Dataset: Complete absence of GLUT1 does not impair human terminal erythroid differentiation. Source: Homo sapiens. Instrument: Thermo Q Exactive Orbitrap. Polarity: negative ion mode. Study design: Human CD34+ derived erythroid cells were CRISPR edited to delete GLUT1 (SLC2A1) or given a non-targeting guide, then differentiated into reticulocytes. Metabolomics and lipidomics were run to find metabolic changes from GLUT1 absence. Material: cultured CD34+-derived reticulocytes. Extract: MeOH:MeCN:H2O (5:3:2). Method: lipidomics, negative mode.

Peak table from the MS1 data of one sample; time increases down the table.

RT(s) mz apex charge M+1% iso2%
136 620.321 3.4e4 - - -
136 808.426 3.3e4 - - -
136 652.348 3.2e4 - - -
136 173.881 2.9e4 - - -
136 267.233 2.8e4 - - -
136 766.403 1.4e5 1 42 -
136 703.407 1.0e5 1 47 -
136 653.302 9.7e4 1 40 -
136 863.389 3.5e4 1 48 -
136 445.296 3.5e4 - - -
136 550.315 1.6e4 - - -
137 587.359 9.7e4 1 42 -
137 594.342 5.3e4 - - -
137 650.354 5.0e4 - - -
137 265.181 3.1e4 - - -
137 465.322 3.0e4 - - -
137 625.375 2.3e4 - - -
137 589.338 2.2e4 - - -
137 925.463 2.2e4 - - -
137 163.839 1.3e4 - - -
137 417.211 4.5e4 - - -
137 660.338 4.3e4 - - -
137 787.467 3.2e4 - - -
137 650.404 3.1e4 - - -
137 585.305 2.8e4 - - -
137 572.336 2.6e4 - - -
137 587.324 2.5e4 - - -
137 585.256 2.2e4 - - -
137 631.348 2.0e4 - - -
137 202.029 2.0e4 - - -
137 806.411 1.8e4 - - -
138 559.304 1.7e5 1 38 -
138 321.220 4.8e4 - - -
138 726.421 2.5e4 - - -
138 691.406 1.9e4 - - -
138 219.007 1.4e4 - - -
138 1093.614 1.3e5 1 61 22
138 568.982 8.7e4 - - -
138 629.003 4.9e4 - - -
138 305.248 3.9e4 - - -
